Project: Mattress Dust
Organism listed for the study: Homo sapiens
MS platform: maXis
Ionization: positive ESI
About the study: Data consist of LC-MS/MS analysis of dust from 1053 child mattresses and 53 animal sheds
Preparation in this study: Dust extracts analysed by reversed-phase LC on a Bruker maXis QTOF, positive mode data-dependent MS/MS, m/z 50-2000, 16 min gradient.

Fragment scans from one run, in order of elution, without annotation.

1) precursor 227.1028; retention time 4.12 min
strong (>30%): 181.0757 199.0858 154.0646
medium (5-30%): 182.0786 200.0880 145.0162 163.0298 139.0503
weak (<5%): 161.0625 189.0420 209.0712

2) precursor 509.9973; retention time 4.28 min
strong (>30%): 451.2139
medium (5-30%): 452.2181 393.2105 453.2182

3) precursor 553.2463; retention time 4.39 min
strong (>30%): 553.2466
medium (5-30%): 495.2410 496.2423
weak (<5%): 437.2312 497.2451

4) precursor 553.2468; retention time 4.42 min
strong (>30%): 553.2474
medium (5-30%): 495.2397 496.2414
weak (<5%): 437.2357 497.2466

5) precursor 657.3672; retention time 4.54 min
strong (>30%): 657.3668

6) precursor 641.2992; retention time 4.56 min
strong (>30%): 641.2983
medium (5-30%): 583.2936
weak (<5%): 584.2983

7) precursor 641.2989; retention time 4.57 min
strong (>30%): 641.2982
medium (5-30%): 583.2916
weak (<5%): 584.2977

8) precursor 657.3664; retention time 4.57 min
strong (>30%): 657.3675
weak (<5%): 657.2611

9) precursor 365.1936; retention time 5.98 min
strong (>30%): 365.1937

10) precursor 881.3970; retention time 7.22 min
strong (>30%): 467.1941 437.1932
medium (5-30%): 468.1970 438.1974 469.2010
weak (<5%): 439.2003

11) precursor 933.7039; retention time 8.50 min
strong (>30%): 337.2043 355.2140 635.4540 319.1931 617.4418
medium (5-30%): 373.2248 339.1891 636.4575 338.2063 356.2168 320.1967 599.4330 618.4481 374.2292 637.4641
weak (<5%): 333.1725 619.4440 340.1921 600.4444 369.1895

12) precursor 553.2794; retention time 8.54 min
strong (>30%): 553.2794
medium (5-30%): 551.2615 523.2688 524.2690 525.2780 453.2672 495.2799
weak (<5%): 521.2411

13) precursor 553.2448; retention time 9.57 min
strong (>30%): 551.2637 553.2487
medium (5-30%): 478.2354 525.2493 509.2544 479.2409 523.2708 482.2655 481.2550 533.2532 480.2494
weak (<5%): 454.2401 422.2419 510.2500

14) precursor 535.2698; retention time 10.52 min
strong (>30%): 535.2692
medium (5-30%): 507.2765 476.2546
weak (<5%): 447.2193 509.2895 436.2552 449.2315 506.2289 462.2367 477.2530 435.2518 437.2719 438.2739 522.2642

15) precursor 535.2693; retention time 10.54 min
strong (>30%): 535.2689
medium (5-30%): 507.2729 509.2914 463.2883
weak (<5%): 447.2169 449.2297 510.2960 434.2484 463.2463 506.2323

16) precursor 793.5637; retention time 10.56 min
strong (>30%): 793.5664

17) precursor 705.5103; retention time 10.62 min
strong (>30%): 705.5116
medium (5-30%): 184.0712
weak (<5%): 309.2791

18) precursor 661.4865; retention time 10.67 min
strong (>30%): 661.4865

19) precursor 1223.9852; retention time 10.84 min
strong (>30%): 423.3224 441.3326 424.3258
medium (5-30%): 823.6541 442.3350 401.3390 824.6592
weak (<5%): 425.3276

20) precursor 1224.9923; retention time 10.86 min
strong (>30%): 423.3221 441.3328
medium (5-30%): 424.3262 442.3354 823.6578 824.6624 425.3265
weak (<5%): 402.3432

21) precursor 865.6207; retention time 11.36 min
strong (>30%): 865.6202

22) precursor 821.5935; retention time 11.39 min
strong (>30%): 821.5942

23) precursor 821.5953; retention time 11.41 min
strong (>30%): 821.5934
medium (5-30%): 423.3229

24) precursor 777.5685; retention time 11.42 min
strong (>30%): 777.5673
weak (<5%): 184.0699

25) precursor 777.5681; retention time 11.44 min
strong (>30%): 777.5675
weak (<5%): 184.0728

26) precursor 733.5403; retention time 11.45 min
strong (>30%): 733.5420
weak (<5%): 184.0701

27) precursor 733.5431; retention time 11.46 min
strong (>30%): 733.5444
weak (<5%): 309.2803

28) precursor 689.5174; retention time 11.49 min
strong (>30%): 689.5168
weak (<5%): 688.4742

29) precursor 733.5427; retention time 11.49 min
strong (>30%): 733.5436

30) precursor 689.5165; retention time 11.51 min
strong (>30%): 689.5172
weak (<5%): 688.4802

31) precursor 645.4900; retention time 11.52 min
strong (>30%): 645.4907
weak (<5%): 602.3471

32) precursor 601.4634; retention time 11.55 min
strong (>30%): 601.4640
weak (<5%): 601.3343

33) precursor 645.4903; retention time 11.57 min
strong (>30%): 645.4896
medium (5-30%): 643.4888

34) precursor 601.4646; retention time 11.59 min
strong (>30%): 601.4643
weak (<5%): 599.4203

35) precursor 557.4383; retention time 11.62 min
strong (>30%): 557.4368
